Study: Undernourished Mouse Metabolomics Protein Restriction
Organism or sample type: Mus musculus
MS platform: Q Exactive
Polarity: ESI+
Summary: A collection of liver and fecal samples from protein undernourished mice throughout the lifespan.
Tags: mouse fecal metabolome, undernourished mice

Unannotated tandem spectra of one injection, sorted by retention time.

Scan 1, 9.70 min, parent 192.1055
192.1052;22 | 175.1011;5 | 164.1105;3 | 152.1081;3 | 151.1004;12 | 150.1051;2
150.0934;3 | 149.0855;3 | 146.0991;100 | 138.1047;3 | 134.0737;3 | 131.0508;3
129.0719;6 | 124.0891;2 | 120.0830;31 | 119.0512;4 | 118.0671;7 | 117.0596;3
112.0890;5 | 111.0810;3 | 110.0733;7 | 109.0779;5 | 107.0512;4 | 105.0719;12
103.0561;10 | 91.0559;5 | 79.0556;5 | 68.0508;2

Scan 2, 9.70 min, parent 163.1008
163.1011;10 | 143.0401;1 | 140.0849;1 | 136.0892;5 | 123.0814;8 | 122.0735;39
121.0786;2 | 111.0100;1 | 110.0734;1 | 105.0466;3 | 97.0777;4 | 95.0621;13
82.0540;60 | 81.0462;57 | 68.0507;3 | 54.0351;100

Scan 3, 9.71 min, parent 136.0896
136.0894;100 | 121.0660;3 | 119.0626;5 | 119.0373;13 | 118.0671;7 | 109.0781;67
107.0626;5 | 96.0699;33 | 96.0573;13 | 95.0622;73 | 94.0670;3 | 93.0465;3
91.0558;24 | 83.0618;6 | 82.0665;2 | 81.0461;5 | 69.0459;3 | 68.0508;28
56.0506;2 | 55.0303;4 | 54.0351;15

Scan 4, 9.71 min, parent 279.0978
279.0978;100 | 219.0607;30 | 204.0469;16 | 201.0502;16 | 173.0537;3 | 156.0143;9
149.0260;28 | 132.1688;2 | 124.0892;11 | 120.1082;2 | 117.0718;3 | 108.0464;9
105.0712;3 | 92.0509;6 | 91.0559;5

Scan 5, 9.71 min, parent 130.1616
130.1614;100 | 113.1093;1 | 112.0528;1 | 88.1136;47 | 87.0056;2 | 86.0979;2
85.0774;3 | 85.0408;1 | 84.0821;2 | 74.0977;10 | 74.0249;2 | 72.0820;7
71.0617;1 | 70.0664;1 | 59.0616;2 | 57.0711;9 | 55.0555;1

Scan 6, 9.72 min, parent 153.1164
153.1162;70 | 136.0895;25 | 126.1049;5 | 112.0890;100 | 111.0936;34 | 111.0814;21
110.0734;44 | 109.0779;7 | 98.0730;3 | 98.0091;2 | 97.0776;2 | 96.0573;3
95.0621;28 | 94.0670;3 | 89.0035;2 | 85.0775;20 | 84.0571;4 | 83.0620;3
72.0820;3 | 71.0617;14 | 70.0664;35 | 69.0461;11 | 68.0508;13 | 59.0618;6
58.0664;2 | 56.0508;2 | 55.0555;2 | 54.0350;4

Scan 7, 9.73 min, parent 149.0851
149.0850;14 | 140.0844;3 | 122.0735;14 | 109.0780;4 | 108.0704;16 | 108.0588;5
107.0622;3 | 106.0753;2 | 81.0462;3 | 68.0508;2 | 67.0304;100 | 66.0351;1

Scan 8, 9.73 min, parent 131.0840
113.9662;6 | 97.0116;25 | 89.1167;25 | 88.1136;19 | 88.0060;56 | 87.0056;21
86.0980;100 | 85.0776;67 | 78.0000;6 | 75.1009;4 | 74.0976;9 | 69.0712;7
58.0666;4 | 57.0711;4

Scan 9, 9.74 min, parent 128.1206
128.1205;16 | 111.0937;100 | 86.0730;1 | 86.0618;2 | 85.0776;31 | 84.0825;2
83.0620;2 | 82.0667;2 | 70.0664;50 | 68.0509;1 | 60.0458;2 | 59.0617;8
58.0665;3

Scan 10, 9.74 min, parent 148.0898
148.0896;100 | 125.0731;5 | 124.9701;5 | 123.9668;7 | 122.0730;2 | 121.0782;3
108.0702;5 | 107.0624;72 | 105.0719;57 | 95.0944;1 | 91.0559;5 | 80.0510;6
79.0556;2 | 67.0303;12 | 66.0352;24 | 64.9285;4

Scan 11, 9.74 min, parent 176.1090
176.1088;66 | 161.0849;14 | 149.0956;5 | 135.0817;100 | 134.0737;50 | 125.0737;4
120.0578;10 | 108.9184;5 | 108.0702;9 | 108.0578;7 | 97.0777;13 | 96.0700;6
95.0620;24 | 94.0543;36 | 94.0414;5 | 93.0464;8 | 83.0619;5 | 82.0540;59
68.0508;7 | 67.0302;3 | 66.0350;5

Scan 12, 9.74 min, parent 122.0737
122.0736;100 | 107.0499;1 | 105.0719;15 | 105.0466;2 | 104.0725;2 | 103.0561;1
96.0457;1 | 95.0620;9 | 93.0470;1 | 82.0540;8 | 82.0496;1 | 81.0462;38
80.0510;1 | 79.0558;1 | 68.0508;2 | 64.0196;1 | 56.0508;1 | 54.0351;16

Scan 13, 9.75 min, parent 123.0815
123.0823;11 | 107.0623;2 | 106.0752;2 | 97.0777;2 | 96.0701;5 | 95.0620;3
83.0618;10 | 82.0540;100 | 81.0461;6 | 55.0302;1 | 54.0350;2

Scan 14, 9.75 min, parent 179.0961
179.0956;13 | 138.1052;8 | 137.0848;100 | 136.0893;6 | 133.0869;6 | 124.0894;4
122.0730;5 | 120.0580;8 | 111.0935;4 | 110.0734;7 | 108.0573;4 | 97.0781;6
97.0413;5 | 96.0573;6 | 95.0621;43 | 84.1182;3 | 83.0622;4 | 70.0664;5
68.0509;15 | 56.0507;4 | 56.0144;11

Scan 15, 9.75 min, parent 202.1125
202.1125;21 | 179.0956;12 | 161.0852;100 | 134.0740;9 | 132.0580;7 | 121.0656;15
120.0577;36 | 119.0622;4 | 96.0462;7 | 95.0621;4 | 93.0467;21 | 81.0463;4
79.0559;3 | 79.0304;16 | 78.0353;3 | 68.0507;7 | 67.0306;4 | 66.0350;3

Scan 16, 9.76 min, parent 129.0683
112.0971;35 | 112.0779;5 | 111.0934;7 | 111.0575;3 | 105.8494;3 | 88.1138;4
88.0773;8 | 87.0933;6 | 86.0980;5 | 86.0810;7 | 86.0077;3 | 85.0776;5
84.0458;3 | 83.0618;27 | 71.0698;25 | 70.0664;35 | 60.0457;64 | 59.0617;100
56.9912;3 | 56.0506;3

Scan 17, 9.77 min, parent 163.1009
163.1008;37 | 146.0740;2 | 140.0844;4 | 136.0895;16 | 123.0814;28 | 122.0736;100
121.0664;2 | 97.0779;7 | 95.0623;11 | 83.0616;2 | 82.0540;68 | 82.0300;1
81.0462;78 | 79.0308;2 | 71.0698;1 | 68.0507;2 | 54.0351;90

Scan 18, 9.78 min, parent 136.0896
136.0894;100 | 119.0626;4 | 119.0375;7 | 118.0670;5 | 109.0781;47 | 108.0576;3
107.0623;4 | 96.0700;24 | 96.0574;8 | 95.0621;59 | 94.0416;2 | 93.0465;2
91.0558;14 | 83.0619;6 | 82.0664;2 | 81.0465;1 | 78.0349;2 | 69.0463;2
68.0508;20 | 57.0460;1 | 55.0427;2 | 55.0303;2 | 54.0351;8

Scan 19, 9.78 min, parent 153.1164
153.1161;71 | 136.0894;29 | 126.1050;4 | 112.0890;100 | 112.0527;3 | 111.0937;31
111.0817;16 | 111.0686;3 | 110.0733;39 | 109.0779;4 | 101.9230;2 | 97.0779;2
95.0621;22 | 89.0033;3 | 85.0775;16 | 83.0617;3 | 72.0822;4 | 71.0617;12
70.0665;26 | 69.0459;7 | 68.0508;7 | 67.9663;2 | 59.0616;6 | 58.0666;2
56.0506;3 | 54.0349;4 | 51.9106;2

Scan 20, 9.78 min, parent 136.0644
136.0643;100 | 121.0656;2 | 119.0624;4 | 119.0507;1 | 119.0373;4 | 118.0676;5
109.0781;55 | 108.0574;2 | 107.0621;2 | 96.0699;28 | 95.0621;58 | 94.0671;1
93.0465;3 | 91.0559;14 | 83.0619;3 | 82.0665;2 | 81.0462;2 | 80.0512;1
78.0352;1 | 68.0508;20 | 56.0507;2 | 54.0351;11 | 50.9126;1

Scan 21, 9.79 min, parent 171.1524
171.1523;94 | 154.1370;10 | 113.1094;26 | 112.0780;5 | 111.0935;7 | 110.0735;6
108.9536;5 | 100.1139;12 | 89.0725;96 | 86.0728;6 | 85.0884;4 | 85.0773;6
83.0870;31 | 72.0821;8 | 72.0457;100 | 70.0663;8 | 59.0616;8 | 55.0555;26

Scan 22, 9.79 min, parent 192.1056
192.1054;20 | 175.1009;9 | 152.1086;4 | 151.1005;17 | 150.1056;8 | 150.0931;3
149.0847;5 | 146.0991;100 | 138.1051;4 | 134.0737;4 | 131.0514;3 | 129.0722;6
124.0888;3 | 120.0829;29 | 118.0673;6 | 112.0890;8 | 111.0811;8 | 110.0733;13
109.0782;7 | 107.0506;3 | 105.0718;15 | 103.0563;6 | 91.0558;4 | 83.0617;3
81.0463;3 | 79.0556;4 | 68.0508;5 | 56.0506;3

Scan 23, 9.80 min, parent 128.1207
128.1205;15 | 111.0937;100 | 111.0574;1 | 100.0891;1 | 100.0776;1 | 87.0931;1
86.0727;1 | 86.0616;3 | 85.0776;24 | 85.0412;1 | 84.0823;1 | 83.0619;2
82.0668;2 | 70.0665;48 | 69.0711;1 | 60.0457;2 | 59.0617;6 | 58.0664;3

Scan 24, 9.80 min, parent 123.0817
123.0823;11 | 107.0626;1 | 106.0749;1 | 97.0779;1 | 96.0699;3 | 95.0620;2
83.0618;8 | 82.0540;100 | 81.0464;4 | 54.0350;2

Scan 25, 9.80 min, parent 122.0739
122.0735;100 | 105.0718;10 | 105.0468;2 | 104.0723;1 | 96.0460;1 | 95.0621;8
82.0540;7 | 82.0496;1 | 81.0462;36 | 68.0508;2 | 64.0194;1 | 57.0347;1
56.0508;1 | 54.0351;12

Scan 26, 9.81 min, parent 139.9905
123.0938;6 | 123.0770;2 | 122.0735;37 | 116.9740;3 | 112.0891;2 | 111.0939;2
108.0703;4 | 99.0937;5 | 99.0763;2 | 99.0570;12 | 98.0731;100 | 97.0777;9
96.0824;3 | 95.0621;7 | 83.0619;5 | 82.0665;5 | 81.0462;8 | 72.0821;2
72.0458;2 | 71.0617;14 | 70.0664;7 | 68.0508;5 | 59.0616;2 | 58.0664;19
58.0300;17 | 57.0460;7 | 56.0508;8 | 54.0350;3

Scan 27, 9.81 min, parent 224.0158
200.9758;12 | 182.9879;4 | 177.9594;4 | 165.0574;2 | 159.9721;60 | 156.9846;3
155.9887;2 | 155.9777;11 | 141.9612;55 | 137.9671;3 | 131.9768;21 | 118.9446;2
113.9658;100 | 112.0525;2 | 99.9558;2 | 97.9705;20 | 96.9395;2 | 93.0715;3
90.9495;4 | 79.0555;2 | 74.9542;3 | 73.0660;2 | 72.9385;19 | 56.9435;20

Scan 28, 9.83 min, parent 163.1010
163.1010;24 | 136.0895;12 | 123.0813;16 | 122.0735;58 | 121.0779;2 | 105.0468;2
97.0779;6 | 95.0620;15 | 82.0540;60 | 81.0462;70 | 80.0510;2 | 68.0508;3
66.0751;1 | 54.0351;100

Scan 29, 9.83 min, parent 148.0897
148.0897;11 | 124.9706;5 | 123.9667;12 | 119.0755;3 | 107.0622;5 | 105.0718;100
103.0560;3 | 93.9818;2 | 91.0560;7 | 66.9255;2 | 66.0351;4 | 64.9287;8

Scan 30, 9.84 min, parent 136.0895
136.0893;100 | 130.9493;3 | 119.0514;3 | 119.0374;16 | 118.0673;14 | 109.0781;46
96.0699;23 | 96.0574;9 | 95.0622;62 | 94.0417;3 | 91.0557;30 | 90.9944;3
83.0620;7 | 68.0507;14 | 67.9000;3 | 54.0351;7 | 53.9369;2

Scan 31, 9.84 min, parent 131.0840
131.0874;3 | 115.9664;5 | 103.0563;3 | 97.0112;9 | 89.1170;9 | 88.1136;9
88.0058;23 | 87.0056;5 | 86.0979;60 | 85.0776;100 | 74.0976;3 | 73.0662;3
72.0820;5 | 61.9378;2

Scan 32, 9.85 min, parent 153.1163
153.1161;54 | 136.0894;26 | 126.1048;5 | 112.8538;3 | 112.0890;100 | 111.0936;29
111.0812;14 | 110.0735;42 | 109.0780;8 | 97.0778;4 | 96.0576;3 | 95.0622;25
89.0032;6 | 85.0774;16 | 72.0820;4 | 71.0618;17 | 70.0665;32 | 70.0412;4
69.0459;7 | 68.0506;17 | 59.0617;6 | 54.0350;6

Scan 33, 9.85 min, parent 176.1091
176.1082;13 | 161.0854;13 | 135.0815;32 | 135.0696;6 | 134.0737;100 | 120.0578;22
108.0704;17 | 108.0578;7 | 107.0499;5 | 97.0781;8 | 95.0621;57 | 94.0543;51
93.0464;39 | 86.9103;6 | 83.0619;19 | 82.0539;68 | 81.0460;7 | 68.0509;18
67.0429;15 | 66.0351;8 | 56.0505;5 | 53.0273;7

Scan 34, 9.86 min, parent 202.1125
202.1124;30 | 179.0963;7 | 175.1010;2 | 162.0928;2 | 161.0851;100 | 134.0737;6
132.0579;3 | 121.0657;9 | 120.0579;28 | 119.0625;4 | 107.0624;3 | 96.0462;4
95.0620;4 | 93.0465;18 | 92.0512;2 | 83.0870;2 | 81.0459;2 | 79.0304;11
68.0507;6 | 67.0303;3 | 66.0353;3 | 54.0350;3 | 52.0193;3

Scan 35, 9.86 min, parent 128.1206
128.1205;13 | 111.0937;100 | 87.0930;1 | 86.0977;1 | 86.0727;1 | 86.0615;2
85.0776;32 | 83.0618;2 | 82.0665;1 | 70.0664;49 | 60.0456;2 | 59.0617;10
58.0664;2

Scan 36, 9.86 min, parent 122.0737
122.0735;100 | 107.0502;1 | 105.0718;12 | 105.0466;3 | 104.0728;1 | 95.0621;9
93.0466;1 | 82.0539;9 | 82.0495;1 | 81.0462;37 | 80.0508;1 | 79.0558;1
70.0662;1 | 68.0508;3 | 64.0194;1 | 56.0507;1 | 54.0351;16

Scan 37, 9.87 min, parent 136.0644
136.0643;100 | 119.0628;2 | 119.0375;6 | 118.0673;4 | 109.0781;28 | 107.0623;2
96.0701;14 | 95.0621;29 | 91.0559;10 | 81.0464;2 | 68.0508;9 | 57.9323;1
56.0507;1 | 54.0351;5

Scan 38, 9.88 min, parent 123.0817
123.0822;8 | 108.0577;2 | 107.0623;2 | 97.0779;1 | 96.0700;4 | 95.0621;3
95.0507;1 | 83.0618;13 | 82.0540;100 | 81.0461;7 | 69.0462;1 | 55.0303;1
54.0351;3

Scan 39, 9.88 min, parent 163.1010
163.1007;58 | 140.0845;9 | 136.0895;22 | 123.0813;44 | 122.0735;100 | 105.0718;2
105.0464;1 | 97.0778;4 | 95.0623;6 | 83.0619;1 | 82.0540;59 | 81.0462;59
68.9256;1 | 54.0351;66

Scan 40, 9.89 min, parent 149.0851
149.0850;13 | 140.0842;3 | 122.0734;8 | 109.0781;4 | 108.0704;14 | 108.0589;4
107.0624;2 | 106.0753;2 | 81.0462;2 | 68.0507;2 | 67.0304;100

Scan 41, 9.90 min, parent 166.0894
166.0889;1 | 131.0518;2 | 125.0844;5 | 124.0893;14 | 123.0936;1 | 120.0830;100
107.0624;2 | 107.0511;2 | 103.0561;11 | 93.0716;2 | 83.0618;3 | 67.0304;2
56.0508;1

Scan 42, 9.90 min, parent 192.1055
192.1055;19 | 175.1011;3 | 171.9556;2 | 151.1003;6 | 150.1049;2 | 149.0847;3
146.0991;100 | 144.0836;3 | 134.0739;2 | 131.0511;3 | 129.0721;7 | 128.0641;4
124.0888;2 | 120.0830;35 | 119.0882;2 | 119.0512;4 | 118.0672;9 | 117.0594;3
112.0889;6 | 111.0809;3 | 110.0731;6 | 107.0508;4 | 105.0717;18 | 104.0784;2
103.0565;9 | 91.0559;4 | 79.0556;4 | 68.0508;3

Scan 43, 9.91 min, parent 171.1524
171.1522;100 | 160.1217;4 | 154.1367;8 | 125.0918;5 | 113.1093;15 | 111.0939;8
100.1138;17 | 89.0725;81 | 83.9947;4 | 83.0870;20 | 72.0823;6 | 72.0457;94
63.9045;4 | 57.0013;5 | 55.0555;13

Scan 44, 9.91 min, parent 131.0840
115.9663;8 | 97.0114;22 | 89.1170;21 | 88.1137;17 | 88.0060;42 | 87.0056;20
86.0980;100 | 85.0776;37 | 78.0003;7 | 75.1010;8 | 74.0974;6 | 69.0712;9
62.9302;8 | 50.0149;5

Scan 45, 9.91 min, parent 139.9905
123.0941;9 | 122.0735;36 | 116.9740;7 | 108.0701;4 | 99.0934;7 | 99.0763;3
99.0570;12 | 98.0981;3 | 98.0731;100 | 97.0778;11 | 96.0825;4 | 95.0621;6
83.0619;9 | 82.0666;8 | 81.0461;10 | 80.0508;2 | 72.0822;4 | 72.0458;4
71.0617;9 | 70.0664;8 | 68.0508;4 | 59.0616;3 | 58.0664;27 | 58.0300;14
57.0460;6 | 56.0508;10 | 55.0303;4 | 54.0351;3

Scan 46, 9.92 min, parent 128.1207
128.1205;11 | 111.0937;100 | 111.0574;1 | 87.0932;2 | 86.0979;1 | 86.0728;1
86.0617;2 | 85.0775;33 | 84.0823;1 | 83.0618;2 | 82.0666;2 | 72.0821;1
70.0664;73 | 68.0508;1 | 60.0457;2 | 59.0616;11 | 58.0664;2

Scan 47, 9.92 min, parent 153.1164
153.1161;57 | 136.0895;23 | 126.1048;4 | 125.0724;2 | 112.0890;100 | 111.0936;26
111.0815;14 | 111.0573;2 | 110.0733;35 | 109.0779;5 | 98.0732;2 | 98.0092;1
97.0778;2 | 96.0574;2 | 95.0621;21 | 89.0034;4 | 85.0776;19 | 84.0572;2
83.0619;3 | 72.0820;3 | 71.0617;12 | 70.0664;25 | 69.0460;6 | 68.0508;10
59.0615;6 | 58.0663;2 | 55.9505;1 | 54.0350;1

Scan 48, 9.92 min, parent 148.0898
148.0896;100 | 125.0733;4 | 124.9700;4 | 123.9667;4 | 122.0736;3 | 121.0781;2
120.0833;1 | 108.0702;7 | 108.0579;2 | 107.0623;84 | 105.0719;49 | 98.0730;1
91.0558;3 | 80.0509;5 | 79.0552;1 | 67.0304;19 | 66.9713;1 | 66.0351;39
64.9285;3

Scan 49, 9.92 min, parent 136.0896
136.0893;100 | 119.0626;3 | 119.0378;16 | 118.0673;10 | 109.0781;42 | 96.0700;27
96.0575;7 | 95.0621;49 | 94.0419;3 | 91.0558;28 | 68.0507;15 | 64.9043;2
55.0303;3 | 54.0351;5 | 51.0508;2

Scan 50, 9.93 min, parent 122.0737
122.0735;100 | 105.0718;14 | 105.0465;2 | 104.0724;2 | 95.0621;11 | 82.0540;11
82.0494;1 | 81.0461;39 | 80.0507;1 | 70.0664;1 | 68.0509;2 | 64.0194;1
57.0347;1 | 56.0507;1 | 54.0351;17

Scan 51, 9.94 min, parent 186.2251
186.2250;100 | 134.9665;1 | 130.1613;18 | 128.1451;1 | 121.9683;4 | 119.9773;4
118.9693;4 | 117.9819;1 | 117.9610;1 | 116.9539;2 | 74.0976;6 | 57.0711;10
56.0505;1
